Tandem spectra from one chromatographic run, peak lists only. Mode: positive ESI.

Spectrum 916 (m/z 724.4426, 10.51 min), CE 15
[95.086,26.8]; [125.001,28.2]; [129.055,60.6]; [133.924,33.8]; [153.066,32.4]; [256.256,29.6]; [311.295,26.8]; [361.274,52.2]; [362.276,36.6]; [417.090,73.3]; [422.233,29.6]; [437.672,32.4]; [460.889,67.6]; [484.971,28.2]; [490.751,38.1]; [491.023,28.2]; [500.970,32.4]; [503.048,26.8]; [542.498,66.2]; [568.740,29.6]; [572.676,63.4]; [599.492,42.3]; [601.512,60.6]; [666.471,29.8]; [666.488,45.2]; [674.200,29.6]; [700.351,39.5]; [724.444,100.0]

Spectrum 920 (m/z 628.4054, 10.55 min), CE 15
[81.070,1.3]; [90.018,1.1]; [97.101,1.1]; [157.101,1.2]; [161.198,1.1]; [174.995,1.0]; [183.151,1.0]; [256.967,1.6]; [293.923,1.6]; [295.814,1.6]; [325.177,1.7]; [341.303,2.6]; [342.303,1.8]; [388.320,1.2]; [459.698,1.1]; [464.137,1.0]; [474.548,1.2]; [480.860,1.2]; [484.412,1.4]; [499.809,1.2]; [506.297,1.5]; [517.823,1.8]; [525.649,1.3]; [526.171,2.2]; [571.242,1.1]; [606.072,1.2]; [612.608,1.6]; [628.404,100.0]

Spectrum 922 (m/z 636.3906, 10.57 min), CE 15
[170.086,13.7]; [184.075,15.3]; [226.910,16.4]; [261.130,10.9]; [328.915,20.8]; [339.287,20.8]; [409.030,7.6]; [480.792,17.5]; [545.390,8.2]; [562.758,22.4]; [596.328,10.4]; [602.528,9.3]; [636.381,18.5]; [636.398,100.0]

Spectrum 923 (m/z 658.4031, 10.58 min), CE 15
[71.089,37.9]; [94.880,22.5]; [150.090,30.3]; [229.210,33.3]; [275.166,28.8]; [286.765,53.0]; [318.077,22.7]; [326.272,24.2]; [332.207,28.8]; [361.837,27.3]; [437.229,30.3]; [491.372,54.5]; [501.249,21.2]; [518.354,100.0]; [520.949,28.8]; [527.604,80.3]; [556.208,39.4]; [556.385,37.9]; [577.140,34.9]; [612.366,28.8]; [626.987,53.0]; [629.673,27.3]; [638.651,42.4]; [639.432,57.6]

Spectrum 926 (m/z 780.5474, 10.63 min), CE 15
[67.054,1.0]; [86.096,2.9]; [95.087,2.3]; [97.104,1.1]; [109.102,1.3]; [146.982,14.8]; [148.985,1.5]; [184.073,18.5]; [263.235,1.0]; [408.961,1.8]; [465.227,1.1]; [465.241,1.2]; [478.333,1.2]; [524.316,1.5]; [575.501,16.1]; [576.506,6.6]; [584.017,1.3]; [597.483,55.5]; [598.483,19.1]; [598.494,6.6]; [599.493,5.2]; [600.490,2.5]; [721.473,33.5]; [722.460,2.4]; [722.479,14.8]; [723.467,1.3]; [723.479,3.1]; [780.545,100.0]

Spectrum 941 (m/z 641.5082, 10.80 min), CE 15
[69.071,0.7]; [81.070,1.2]; [93.071,0.7]; [120.964,0.7]; [282.274,0.9]; [309.321,0.9]; [339.291,2.2]; [340.291,0.8]; [341.289,0.8]; [341.308,1.1]; [359.254,1.0]; [361.275,1.1]; [362.273,0.8]; [366.324,0.7]; [473.176,0.8]; [514.237,0.9]; [515.976,0.7]; [547.023,1.3]; [553.872,1.2]; [571.891,0.7]; [584.012,0.7]; [588.953,1.6]; [603.960,1.0]; [604.329,1.3]; [607.440,0.8]; [621.616,1.2]; [623.546,1.5]; [641.508,100.0]

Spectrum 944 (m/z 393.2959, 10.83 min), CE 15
[69.071,84.3]; [109.149,62.8]; [133.101,37.2]; [154.043,100.0]; [154.188,47.1]; [199.075,80.4]; [202.111,27.5]; [255.023,31.4]; [262.329,51.0]; [264.269,41.2]; [272.726,58.8]; [289.019,37.2]; [307.986,29.4]; [332.161,35.3]; [339.096,58.8]; [341.975,27.5]; [360.856,98.0]; [370.862,39.2]; [371.325,27.5]; [375.949,49.0]; [381.021,27.5]; [386.718,43.1]; [388.858,39.2]; [393.292,28.8]

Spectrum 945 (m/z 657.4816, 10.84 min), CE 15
[93.071,32.9]; [101.058,31.9]; [128.063,31.9]; [164.922,100.0]; [165.127,23.2]; [255.218,36.2]; [266.711,21.7]; [291.874,26.1]; [292.825,36.2]; [308.836,36.2]; [353.155,23.2]; [357.756,23.2]; [417.750,58.0]; [464.885,42.0]; [478.179,24.6]; [479.006,55.1]; [515.011,46.4]; [579.290,23.2]; [587.988,23.2]; [599.271,24.6]; [621.173,33.3]; [657.475,99.4]

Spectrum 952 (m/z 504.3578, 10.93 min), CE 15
[72.037,32.6]; [147.999,73.9]; [167.993,41.3]; [229.065,41.3]; [295.181,39.1]; [371.435,43.5]; [377.820,56.5]; [390.294,32.6]; [422.274,67.4]; [446.255,100.0]; [453.212,80.4]; [461.261,78.3]; [485.352,30.4]; [489.569,41.3]

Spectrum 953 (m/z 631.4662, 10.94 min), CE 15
[158.986,21.1]; [264.269,26.8]; [335.298,18.7]; [350.309,15.4]; [401.938,17.1]; [481.258,30.1]; [482.566,17.9]; [498.273,17.1]; [515.373,23.6]; [516.361,24.4]; [555.204,14.6]; [589.274,18.7]; [598.384,30.1]; [619.403,45.5]; [631.461,100.0]

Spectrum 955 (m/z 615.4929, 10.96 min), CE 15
[110.048,4.2]; [110.068,2.1]; [155.092,2.3]; [181.875,2.1]; [250.258,2.5]; [251.821,2.8]; [257.247,2.1]; [273.786,2.2]; [302.246,4.3]; [303.229,2.8]; [310.791,2.5]; [314.337,2.1]; [315.810,2.7]; [349.977,2.8]; [357.751,2.2]; [365.281,2.2]; [384.740,2.2]; [395.053,2.9]; [398.651,2.4]; [399.326,3.6]; [412.466,2.1]; [460.661,3.6]; [513.252,2.2]; [542.524,2.9]; [554.332,2.1]; [576.757,2.1]; [602.146,2.2]; [615.491,100.0]

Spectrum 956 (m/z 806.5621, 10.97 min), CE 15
[86.096,5.6]; [146.981,12.0]; [164.114,3.2]; [184.072,31.9]; [236.276,5.2]; [417.997,3.4]; [458.386,3.6]; [478.324,3.5]; [541.690,4.3]; [566.822,3.3]; [594.544,3.6]; [601.508,3.3]; [601.518,3.6]; [604.110,3.9]; [623.495,60.2]; [623.513,11.4]; [624.494,18.0]; [624.508,9.1]; [625.514,7.1]; [626.510,3.3]; [683.897,3.5]; [747.472,6.9]; [747.489,29.4]; [748.485,17.0]; [748.501,5.4]; [749.507,6.6]; [764.450,3.3]; [806.561,100.0]

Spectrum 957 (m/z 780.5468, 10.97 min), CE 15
[69.070,13.0]; [124.999,9.4]; [175.136,9.0]; [184.069,27.1]; [184.074,83.6]; [397.970,8.8]; [429.700,10.1]; [573.569,9.2]; [575.499,62.2]; [576.504,13.0]; [597.480,45.5]; [597.495,45.2]; [598.481,48.6]; [599.492,9.2]; [640.538,11.3]; [698.430,10.1]; [706.423,13.0]; [721.471,68.6]; [722.436,8.2]; [722.456,10.5]; [722.472,52.8]; [723.476,8.8]; [750.061,10.1]; [755.448,9.5]; [768.140,9.7]; [768.503,10.3]; [780.537,100.0]; [780.556,81.8]

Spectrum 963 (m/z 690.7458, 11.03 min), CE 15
[86.097,15.3]; [89.060,6.3]; [105.073,5.7]; [184.069,7.4]; [185.051,9.0]; [339.770,9.6]; [377.206,5.7]; [398.254,8.5]; [403.674,8.5]; [427.952,13.8]; [461.325,6.8]; [489.543,6.1]; [525.079,12.9]; [525.279,7.4]; [528.590,9.9]; [543.333,6.3]; [572.775,11.6]; [602.408,6.1]; [621.008,6.6]; [629.721,7.7]; [630.246,6.1]; [642.192,7.7]; [662.062,7.7]; [664.965,6.6]; [670.760,15.5]; [671.370,6.6]; [672.499,6.3]; [690.752,100.0]

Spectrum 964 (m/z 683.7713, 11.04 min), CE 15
[90.962,16.7]; [364.888,14.9]; [421.242,13.0]; [441.320,14.4]; [483.306,18.1]; [534.944,23.3]; [536.782,11.6]; [559.259,23.3]; [564.403,20.5]; [592.753,15.3]; [601.465,12.1]; [627.392,32.6]; [632.718,16.7]; [636.837,13.0]; [639.343,14.9]; [642.419,11.6]; [647.174,17.2]; [655.917,19.1]; [656.081,34.4]; [656.420,31.6]; [661.404,100.0]; [661.725,19.1]; [661.734,43.8]; [662.079,28.4]; [670.876,18.1]; [671.359,14.9]; [678.788,16.3]; [683.768,43.3]

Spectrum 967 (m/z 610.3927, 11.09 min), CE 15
[54.910,56.8]; [56.053,62.1]; [80.981,45.3]; [123.027,100.0]; [144.080,49.5]; [161.813,60.0]; [191.000,62.1]; [195.785,58.9]; [200.014,46.3]; [251.877,52.6]; [251.959,75.8]; [322.017,89.5]; [351.074,53.7]; [355.200,45.3]; [392.199,50.5]; [393.053,58.9]; [415.268,47.8]; [449.231,45.3]; [455.330,60.0]; [495.834,45.3]; [508.179,52.6]; [513.658,48.4]; [557.233,50.1]; [572.301,67.4]; [576.500,46.3]; [583.686,86.3]; [588.346,55.8]; [603.815,47.4]

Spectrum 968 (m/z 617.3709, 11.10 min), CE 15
[50.999,10.8]; [56.040,20.1]; [80.054,11.1]; [264.264,11.8]; [315.173,13.9]; [344.183,17.3]; [358.747,13.6]; [400.246,13.0]; [417.808,10.8]; [421.246,13.6]; [441.940,21.7]; [493.754,11.1]; [497.232,14.5]; [507.891,10.5]; [519.708,12.1]; [524.437,11.1]; [531.362,15.2]; [553.253,11.5]; [591.161,13.6]; [591.845,11.5]; [597.364,82.3]; [597.534,17.9]; [597.702,93.2]; [598.055,10.4]; [598.891,10.8]; [611.367,18.6]; [617.364,100.0]; [617.380,14.8]

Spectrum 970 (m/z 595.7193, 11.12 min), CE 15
[89.060,38.6]; [117.090,22.8]; [133.084,73.3]; [171.119,28.7]; [184.075,51.5]; [289.159,23.8]; [368.290,42.6]; [410.161,59.4]; [419.232,31.7]; [419.732,36.6]; [421.226,23.3]; [427.310,43.6]; [431.274,25.7]; [441.741,39.6]; [474.757,25.7]; [501.333,28.7]; [506.752,32.7]; [534.657,24.8]; [549.977,69.3]; [553.354,56.4]; [559.150,35.6]; [562.713,23.8]; [568.019,100.0]; [568.702,60.4]; [573.331,53.5]; [575.007,48.5]; [576.655,34.7]; [589.883,23.8]

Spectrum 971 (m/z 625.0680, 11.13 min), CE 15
[64.041,15.6]; [81.070,17.8]; [91.056,31.1]; [95.087,16.7]; [97.064,26.7]; [127.150,20.0]; [143.091,26.7]; [175.036,26.7]; [187.115,21.1]; [255.169,16.7]; [262.253,100.0]; [264.269,61.1]; [283.256,44.4]; [297.182,24.4]; [311.291,21.1]; [325.178,35.5]; [341.303,12.5]; [341.309,35.8]; [341.335,26.7]; [370.884,80.0]; [412.311,66.7]; [412.361,21.1]; [415.270,51.1]; [458.197,15.6]; [485.325,21.1]; [504.032,35.5]; [562.413,34.4]; [602.705,46.7]

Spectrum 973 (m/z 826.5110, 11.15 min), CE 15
[89.058,1.1]; [133.835,0.6]; [165.215,0.7]; [184.072,3.7]; [184.077,2.8]; [202.154,0.7]; [234.778,0.7]; [301.843,0.6]; [324.259,0.8]; [430.448,0.6]; [500.314,0.7]; [504.205,0.8]; [516.283,0.9]; [517.419,0.6]; [648.579,0.9]; [681.338,1.3]; [681.348,0.6]; [732.424,0.7]; [740.407,1.3]; [740.431,1.5]; [743.056,0.7]; [753.356,0.7]; [761.015,0.9]; [769.449,1.0]; [792.976,0.7]; [792.994,0.8]; [816.055,1.6]; [826.510,100.0]

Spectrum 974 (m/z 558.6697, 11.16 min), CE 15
[79.898,15.5]; [214.259,19.0]; [269.924,26.1]; [273.335,14.8]; [317.334,14.8]; [342.948,18.3]; [366.096,22.6]; [376.315,15.5]; [377.206,14.1]; [417.826,24.0]; [423.384,24.0]; [441.053,22.6]; [449.926,15.5]; [454.544,19.8]; [459.913,40.9]; [465.266,21.2]; [472.042,25.4]; [479.335,15.5]; [484.392,21.2]; [493.026,15.5]; [503.367,16.2]; [513.354,15.5]; [523.012,20.5]; [538.438,24.0]; [538.668,34.6]; [538.783,21.2]; [539.007,100.0]; [558.662,28.9]

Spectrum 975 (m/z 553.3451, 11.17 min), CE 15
[89.059,7.3]; [115.034,2.3]; [133.102,4.4]; [159.077,5.2]; [184.069,4.4]; [199.088,6.0]; [201.123,4.1]; [239.103,2.2]; [243.020,2.8]; [255.231,4.4]; [303.970,3.5]; [323.384,3.5]; [360.120,2.5]; [404.813,5.1]; [414.794,6.4]; [422.706,2.2]; [434.533,2.9]; [457.325,2.9]; [471.572,4.5]; [472.960,3.5]; [478.405,2.6]; [488.522,5.7]; [490.555,6.2]; [517.467,2.8]; [522.297,3.1]; [528.617,11.3]; [533.773,3.5]; [553.340,100.0]

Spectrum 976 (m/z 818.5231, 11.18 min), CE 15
[86.096,2.4]; [146.980,2.5]; [147.082,3.9]; [184.073,12.8]; [196.815,2.4]; [201.827,2.1]; [313.272,3.2]; [478.938,2.1]; [487.161,2.3]; [567.207,3.0]; [635.432,3.0]; [635.458,9.9]; [637.471,5.2]; [668.744,3.5]; [677.539,6.1]; [678.543,3.5]; [735.668,3.3]; [752.488,4.9]; [759.138,3.5]; [759.393,4.3]; [759.458,2.2]; [764.262,2.3]; [774.351,2.8]; [775.505,4.1]; [783.492,2.2]; [783.979,2.2]; [784.499,2.2]; [818.526,100.0]

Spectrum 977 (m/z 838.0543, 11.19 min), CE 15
[86.096,15.9]; [104.109,3.1]; [184.073,100.0]; [185.068,2.6]; [185.076,9.4]; [410.730,2.5]; [539.271,2.7]; [550.350,2.3]; [582.487,2.5]; [583.959,5.6]; [603.483,3.0]; [703.433,4.1]; [750.471,3.8]; [761.467,2.7]; [780.478,4.2]; [780.502,3.3]; [793.488,3.6]; [797.515,2.5]; [804.486,3.1]; [804.504,8.1]; [804.993,13.3]; [805.470,4.1]; [806.018,2.8]; [806.573,4.3]; [820.534,2.5]; [820.556,9.7]; [822.538,4.3]; [822.560,5.8]

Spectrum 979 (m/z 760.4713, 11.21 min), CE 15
[71.073,1.2]; [87.100,0.7]; [166.057,0.9]; [166.067,0.7]; [184.073,26.6]; [185.076,2.7]; [186.078,1.1]; [237.271,0.7]; [266.334,0.8]; [304.785,0.7]; [356.438,0.9]; [379.698,1.0]; [407.166,0.8]; [420.748,0.7]; [430.041,0.7]; [467.491,0.7]; [528.475,0.9]; [559.287,0.8]; [586.754,0.8]; [609.001,1.2]; [621.492,0.8]; [706.110,1.1]; [716.951,1.2]; [730.472,1.8]; [745.917,0.7]; [747.569,1.1]; [758.557,1.1]; [760.472,100.0]

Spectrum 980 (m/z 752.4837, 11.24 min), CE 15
[184.074,11.1]; [185.075,3.8]; [203.178,3.8]; [269.180,2.7]; [327.294,2.8]; [482.477,3.8]; [554.364,4.0]; [597.460,3.0]; [598.319,3.1]; [613.515,2.9]; [613.526,3.3]; [613.895,4.2]; [614.511,4.0]; [614.525,5.5]; [614.552,3.4]; [618.520,4.8]; [620.888,3.6]; [630.480,3.7]; [641.093,2.9]; [686.447,5.3]; [692.408,3.2]; [698.569,3.7]; [709.477,3.7]; [710.465,5.0]; [716.945,3.5]; [717.452,4.2]; [717.959,5.9]; [752.486,100.0]

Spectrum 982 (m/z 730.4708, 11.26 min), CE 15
[179.032,2.1]; [184.074,11.2]; [354.160,3.3]; [367.319,3.6]; [468.380,2.5]; [472.275,3.5]; [495.332,5.3]; [521.630,4.7]; [567.239,2.1]; [590.453,2.7]; [590.862,2.7]; [612.395,3.6]; [615.124,2.4]; [622.823,4.6]; [643.261,3.8]; [644.366,2.8]; [663.630,3.5]; [664.439,2.8]; [664.943,6.0]; [671.200,7.7]; [687.460,5.1]; [687.946,3.1]; [695.939,4.1]; [706.962,4.5]; [708.962,4.1]; [719.455,2.9]; [721.802,6.9]; [730.470,100.0]

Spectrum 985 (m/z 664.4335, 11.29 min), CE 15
[87.044,0.6]; [116.924,0.7]; [166.906,0.7]; [169.022,0.6]; [184.071,0.9]; [194.834,0.6]; [199.914,0.6]; [211.266,0.8]; [326.042,0.6]; [359.682,1.0]; [379.206,0.8]; [396.178,0.7]; [448.710,0.7]; [463.750,0.6]; [484.329,0.7]; [511.048,0.6]; [511.268,0.8]; [561.909,0.6]; [565.700,0.8]; [569.584,0.7]; [599.454,0.6]; [621.578,0.7]; [621.798,0.8]; [631.767,0.7]; [634.908,0.6]; [640.145,1.4]; [640.197,0.6]; [664.434,100.0]

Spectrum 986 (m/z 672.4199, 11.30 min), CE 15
[93.861,1.9]; [184.072,2.1]; [215.165,2.1]; [313.245,1.8]; [314.275,1.8]; [333.207,1.8]; [346.111,1.6]; [363.419,4.0]; [365.415,1.8]; [406.353,2.1]; [407.956,2.1]; [409.996,2.7]; [440.920,1.8]; [447.299,2.2]; [499.169,2.6]; [505.212,3.1]; [510.409,2.0]; [516.376,3.0]; [534.346,1.6]; [605.427,1.8]; [610.989,2.1]; [637.388,1.8]; [642.408,5.0]; [642.913,1.9]; [643.836,2.0]; [663.573,2.8]; [670.400,3.3]; [672.418,100.0]

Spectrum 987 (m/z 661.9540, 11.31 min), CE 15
[184.073,90.9]; [185.082,35.2]; [205.822,35.2]; [239.217,63.6]; [262.249,51.1]; [284.264,38.6]; [341.355,38.6]; [371.369,40.9]; [375.194,54.5]; [416.897,33.0]; [432.254,31.8]; [484.401,31.8]; [495.266,50.0]; [496.273,31.8]; [548.790,70.5]; [551.335,63.4]; [552.496,45.5]; [573.474,46.6]; [592.020,35.2]; [613.339,52.3]; [620.910,81.8]; [628.399,40.9]; [628.919,100.0]; [630.873,50.0]; [648.607,45.5]; [653.434,85.2]; [653.934,52.5]; [653.947,38.1]

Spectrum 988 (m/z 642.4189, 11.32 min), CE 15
[121.103,1.0]; [205.197,1.2]; [212.117,0.8]; [267.044,0.6]; [315.173,1.1]; [375.176,0.6]; [438.965,0.6]; [457.418,0.6]; [480.542,0.8]; [487.291,1.4]; [520.611,0.7]; [523.022,0.6]; [535.974,1.4]; [549.269,0.9]; [563.383,0.9]; [568.656,0.6]; [569.316,0.6]; [577.177,1.0]; [577.466,0.8]; [581.770,0.8]; [583.406,0.8]; [585.669,0.8]; [599.485,1.2]; [601.402,1.0]; [616.835,1.6]; [618.813,0.8]; [622.354,1.1]; [642.419,100.0]

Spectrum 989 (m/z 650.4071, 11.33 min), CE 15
[71.918,3.5]; [86.098,3.8]; [100.862,5.4]; [117.068,2.9]; [123.119,2.7]; [125.098,6.1]; [131.085,5.1]; [131.089,3.7]; [184.070,5.6]; [184.074,10.4]; [256.904,5.2]; [265.253,6.5]; [309.820,4.4]; [320.188,4.4]; [452.275,3.1]; [491.843,3.6]; [505.246,4.8]; [509.930,9.6]; [516.883,3.3]; [553.262,2.9]; [568.127,2.9]; [587.191,4.2]; [605.729,3.6]; [607.794,3.1]; [616.262,3.5]; [620.395,2.9]; [622.813,4.0]; [650.407,100.0]

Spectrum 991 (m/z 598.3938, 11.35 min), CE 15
[108.001,1.4]; [166.948,1.8]; [221.100,1.6]; [247.753,1.7]; [280.757,2.7]; [289.197,1.7]; [292.052,1.2]; [329.225,1.3]; [371.839,1.6]; [372.830,2.9]; [379.451,1.4]; [398.007,1.3]; [404.207,1.3]; [437.485,2.0]; [440.094,2.2]; [455.296,1.4]; [465.009,1.2]; [498.797,1.4]; [524.167,1.4]; [529.753,1.9]; [555.704,1.4]; [557.275,1.8]; [559.289,1.4]; [568.020,1.7]; [568.055,1.2]; [569.803,1.8]; [593.496,1.5]; [598.393,100.0]

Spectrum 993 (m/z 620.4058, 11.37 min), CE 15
[58.937,5.5]; [107.082,9.3]; [143.959,5.2]; [184.075,23.8]; [198.223,9.6]; [234.223,5.5]; [239.180,7.7]; [262.250,100.0]; [263.257,18.1]; [264.258,18.4]; [282.280,9.1]; [282.924,5.2]; [329.169,7.4]; [390.375,6.9]; [413.011,5.2]; [451.097,6.9]; [511.269,10.2]; [535.243,9.9]; [538.667,9.1]; [557.268,12.9]; [572.399,5.8]; [588.087,8.2]; [602.583,6.3]; [603.589,6.3]; [614.094,12.9]; [615.379,15.6]; [620.402,20.7]; [620.414,10.6]

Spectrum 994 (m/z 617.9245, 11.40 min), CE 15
[64.961,42.3]; [81.070,15.0]; [169.050,16.3]; [184.072,12.2]; [220.204,17.6]; [247.090,20.8]; [250.250,31.2]; [256.179,19.5]; [262.252,100.0]; [262.259,21.4]; [264.250,11.1]; [265.955,12.4]; [280.262,59.8]; [281.187,11.1]; [293.855,38.4]; [311.076,14.3]; [313.288,11.7]; [337.273,16.9]; [347.036,31.2]; [347.101,22.1]; [464.479,22.1]; [506.739,18.9]; [561.072,12.4]; [569.207,33.4]; [572.576,27.3]; [584.573,14.3]; [598.323,18.9]; [602.584,32.5]

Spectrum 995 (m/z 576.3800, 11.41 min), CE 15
[104.106,41.1]; [221.081,35.6]; [264.266,96.9]; [264.277,13.7]; [282.274,30.2]; [337.275,48.0]; [368.159,23.3]; [376.201,19.2]; [408.256,26.0]; [436.312,28.8]; [519.305,31.5]; [531.246,30.2]; [535.319,21.9]; [550.691,23.3]; [558.564,100.0]

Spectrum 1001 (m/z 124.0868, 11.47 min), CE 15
[69.971,36.8]; [124.085,100.0]

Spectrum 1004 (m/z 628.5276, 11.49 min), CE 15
[77.887,39.4]; [111.117,46.6]; [149.130,39.4]; [159.104,46.6]; [173.138,39.4]; [175.148,43.8]; [186.103,48.1]; [204.184,30.6]; [240.768,35.0]; [263.253,43.8]; [286.077,49.6]; [341.304,37.9]; [352.924,32.1]; [370.346,45.2]; [372.007,37.9]; [382.103,42.3]; [399.336,43.8]; [409.355,49.6]; [437.277,29.2]; [476.364,29.2]; [490.543,56.9]; [522.717,55.4]; [528.032,33.5]; [535.522,62.7]; [573.249,45.2]; [617.908,58.3]; [625.826,51.0]; [628.522,100.0]

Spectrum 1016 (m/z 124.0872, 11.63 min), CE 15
[53.686,23.7]; [67.478,74.6]; [68.194,25.4]; [75.568,29.8]; [79.540,27.1]; [107.059,84.7]; [115.197,100.0]; [124.087,86.4]

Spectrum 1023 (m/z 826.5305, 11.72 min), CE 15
[93.070,6.4]; [121.066,3.8]; [146.982,7.8]; [184.072,18.6]; [205.194,8.5]; [211.147,5.0]; [331.096,5.0]; [505.206,3.7]; [525.298,4.4]; [601.487,7.7]; [621.482,5.5]; [622.496,3.8]; [636.831,4.1]; [643.467,100.0]; [644.467,38.3]; [645.473,10.0]; [669.538,4.1]; [750.502,7.0]; [761.501,5.8]; [765.487,3.7]; [767.453,42.1]; [767.475,6.9]; [768.456,11.4]; [768.470,6.9]; [770.448,4.1]; [775.517,5.7]; [808.557,3.8]; [826.528,72.1]

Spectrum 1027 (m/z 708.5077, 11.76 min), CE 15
[307.108,1.3]; [327.076,12.6]; [328.076,1.5]; [328.084,1.1]; [383.139,23.9]; [384.143,7.0]; [439.202,51.7]; [440.204,12.2]; [441.206,2.1]; [495.263,100.0]; [496.266,33.7]; [497.270,6.7]; [551.326,51.4]; [552.329,18.0]; [553.330,3.5]; [607.388,49.4]; [608.387,14.0]; [608.398,12.7]; [609.394,4.2]; [663.449,60.4]; [664.454,30.4]; [665.457,7.1]; [666.458,1.3]; [708.506,6.6]

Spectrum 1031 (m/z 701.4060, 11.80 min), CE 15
[123.081,1.0]; [184.071,4.8]; [247.021,1.6]; [333.195,1.2]; [403.351,1.1]; [473.414,1.0]; [495.263,5.3]; [500.081,1.6]; [515.885,1.1]; [516.829,1.6]; [531.745,1.5]; [551.322,4.6]; [551.944,1.1]; [559.272,0.9]; [562.791,1.5]; [607.385,2.6]; [607.395,2.7]; [616.295,2.0]; [621.158,1.3]; [633.333,0.9]; [663.446,4.6]; [671.785,1.0]; [672.020,2.1]; [673.598,1.0]; [675.764,1.1]; [699.330,1.1]; [699.790,2.1]; [701.407,100.0]

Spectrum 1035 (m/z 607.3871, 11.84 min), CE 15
[327.076,54.9]; [327.083,14.1]; [328.075,8.1]; [328.086,8.2]; [383.138,48.0]; [384.143,3.0]; [384.152,5.7]; [385.146,5.0]; [390.893,3.6]; [439.202,62.5]; [440.199,7.0]; [440.210,17.6]; [495.252,17.8]; [495.264,100.0]; [496.258,13.8]; [496.266,33.0]; [497.271,5.8]; [511.740,3.2]; [531.241,3.3]; [546.026,6.0]; [551.323,41.2]; [552.323,10.3]; [552.334,7.5]; [553.339,6.1]; [553.673,4.0]; [572.278,3.1]; [607.379,8.1]; [607.391,12.7]

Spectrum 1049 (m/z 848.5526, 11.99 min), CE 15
[86.095,6.5]; [146.983,4.1]; [184.068,10.7]; [184.075,20.3]; [206.260,3.8]; [238.093,8.6]; [299.722,5.1]; [493.681,5.3]; [502.946,3.9]; [627.928,5.0]; [654.670,3.8]; [665.487,6.0]; [666.478,7.0]; [669.478,12.1]; [690.715,9.8]; [711.487,5.1]; [717.516,5.8]; [789.464,25.6]; [789.480,43.1]; [789.503,6.3]; [790.489,33.1]; [790.506,17.8]; [791.476,10.3]; [791.494,6.3]; [792.310,4.6]; [792.505,4.1]; [827.949,6.0]; [848.550,100.0]

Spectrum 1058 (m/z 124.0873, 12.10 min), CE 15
[51.960,60.9]; [53.034,100.0]; [83.067,78.3]; [124.084,85.9]

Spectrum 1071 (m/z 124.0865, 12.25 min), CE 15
[64.905,46.2]; [83.060,64.3]; [124.085,100.0]

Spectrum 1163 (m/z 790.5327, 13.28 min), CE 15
[86.096,8.3]; [87.099,4.1]; [120.965,18.9]; [164.006,10.1]; [164.013,5.7]; [184.073,58.9]; [185.078,6.3]; [341.306,8.3]; [461.260,3.4]; [463.224,3.6]; [599.505,3.7]; [627.532,14.4]; [628.533,6.1]; [629.540,3.5]; [648.494,3.6]; [649.515,81.2]; [650.501,7.9]; [650.516,49.9]; [651.529,37.8]; [652.530,4.9]; [747.480,23.3]; [747.496,21.6]; [748.478,4.2]; [748.494,11.9]; [749.501,4.0]; [756.550,4.9]; [782.567,2.9]; [790.531,100.0]

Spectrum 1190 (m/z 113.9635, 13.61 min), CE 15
[83.278,100.0]

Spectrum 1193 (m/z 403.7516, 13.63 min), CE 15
[95.016,6.3]; [118.921,43.1]; [124.997,7.1]; [136.932,77.3]; [147.015,6.6]; [157.155,7.1]; [161.961,17.9]; [163.011,6.3]; [169.037,7.3]; [175.021,8.2]; [192.960,14.5]; [193.057,12.7]; [199.199,6.6]; [201.864,5.9]; [205.052,8.8]; [208.842,5.9]; [217.861,8.2]; [266.797,6.4]; [267.104,6.6]; [296.799,6.4]; [325.191,6.7]; [341.179,7.7]; [343.191,100.0]; [343.198,69.3]; [344.196,71.8]; [345.194,7.6]; [345.204,11.7]; [397.105,7.3]

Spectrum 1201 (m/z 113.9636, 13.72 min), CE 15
[50.053,34.2]; [57.947,43.9]; [65.026,63.4]; [73.027,100.0]; [82.915,46.3]; [94.062,39.0]; [100.054,82.3]; [108.094,73.2]; [111.910,41.5]

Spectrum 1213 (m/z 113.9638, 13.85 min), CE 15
[69.926,83.9]; [79.017,62.8]; [81.874,48.4]; [91.026,61.3]; [97.133,100.0]; [107.094,45.2]

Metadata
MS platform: Waters SYNAPT G2-S
